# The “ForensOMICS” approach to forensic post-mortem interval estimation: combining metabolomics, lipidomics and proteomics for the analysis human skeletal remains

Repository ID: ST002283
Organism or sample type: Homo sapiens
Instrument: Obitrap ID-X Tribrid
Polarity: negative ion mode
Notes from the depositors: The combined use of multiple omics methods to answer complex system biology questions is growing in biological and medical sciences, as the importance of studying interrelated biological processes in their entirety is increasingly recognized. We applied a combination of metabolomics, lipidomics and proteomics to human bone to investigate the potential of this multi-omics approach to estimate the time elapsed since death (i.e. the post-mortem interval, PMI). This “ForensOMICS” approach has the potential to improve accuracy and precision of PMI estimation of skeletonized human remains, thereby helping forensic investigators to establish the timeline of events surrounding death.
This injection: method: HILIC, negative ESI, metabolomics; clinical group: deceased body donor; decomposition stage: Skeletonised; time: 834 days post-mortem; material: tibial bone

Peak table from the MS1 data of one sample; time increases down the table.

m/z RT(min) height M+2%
871.630 12.69 6.1e4 -
1091.843 12.69 5.8e4 -
991.637 12.69 3.8e4 -
1085.908 12.69 3.7e4 -
395.263 12.69 2.8e4 -
978.760 12.70 1.0e5 46
797.591 12.70 8.2e4 -
936.696 12.70 5.9e4 41
1077.834 12.70 5.1e4 -
1033.683 12.70 2.7e4 -
439.281 12.71 1.1e5 -
987.692 12.71 6.6e4 -
913.678 12.71 4.6e4 -
1050.799 12.72 4.0e4 68
917.674 12.72 2.9e4 -
1092.846 12.74 4.9e4 63
894.649 12.75 9.0e4 -
895.652 12.75 8.3e4 -
916.669 12.75 4.0e4 -
714.841 12.76 3.3e4 -
977.757 12.77 1.2e5 -
694.778 12.77 3.3e4 -
825.804 12.82 7.6e4 23
799.788 12.86 1.0e5 19
831.653 13.02 4.1e4 -
945.786 13.02 3.9e4 -
991.636 13.02 2.8e4 63
894.649 13.03 8.1e4 -
905.691 13.03 3.5e4 -
945.645 13.04 1.2e5 -
979.672 13.04 1.0e5 58
832.654 13.04 4.0e4 -
916.670 13.04 4.0e4 -
709.361 13.05 2.8e4 -
896.654 13.06 3.7e4 -
947.647 13.08 4.2e4 -
913.678 13.11 5.0e4 -
1069.730 13.11 3.4e4 -
981.760 13.12 2.9e4 -
932.860 13.14 2.9e4 -
874.610 13.17 4.7e4 -
958.715 13.17 3.2e4 -
912.678 13.18 1.1e5 -
989.695 13.23 4.0e4 -
936.696 13.24 7.2e4 -
879.850 13.24 3.1e4 -
854.835 13.26 5.8e4 -
853.834 13.29 8.3e4 -
1070.729 13.29 2.9e4 -
828.823 13.33 5.4e4 -
999.834 13.34 6.8e4 -
1065.996 13.35 5.8e4 34
827.819 13.36 7.8e4 -
873.699 13.38 2.8e4 -
851.781 13.39 2.8e4 -
732.437 13.43 4.7e4 -
631.345 13.43 3.4e4 -
923.709 13.46 6.0e4 -
1080.011 13.46 5.5e4 30
446.261 13.47 4.4e4 -
1096.898 13.55 3.9e4 -
377.243 13.55 3.1e4 -
762.454 13.61 2.8e4 -
987.692 13.63 7.8e4 -
1077.834 13.64 6.0e4 -
684.337 13.64 4.8e4 -
721.410 13.65 2.8e4 -
945.644 13.66 4.7e4 -
1067.807 13.67 3.9e4 -
673.391 13.67 2.8e4 -
937.699 13.68 5.0e4 35
907.881 13.69 3.5e4 -
1033.683 13.70 2.8e4 -
881.866 13.76 5.3e4 24
1079.837 13.78 3.5e4 -
979.758 13.91 1.3e5 28
1056.776 13.91 3.5e4 -
946.649 13.91 3.4e4 -
989.789 13.98 9.5e4 -
560.807 14.00 2.8e4 -
1055.773 14.03 4.2e4 -
502.856 14.03 3.2e4 -
990.791 14.15 4.2e4 -
1111.854 14.20 4.6e4 -
978.760 14.23 1.5e5 -
832.563 14.23 3.8e4 -
1169.860 14.23 3.1e4 -
1109.853 14.24 4.8e4 -
1120.884 14.35 7.5e4 -
1110.856 14.38 3.4e4 -
1119.880 14.39 9.1e4 -
1042.876 14.45 3.2e4 -
1121.884 14.59 4.3e4 -
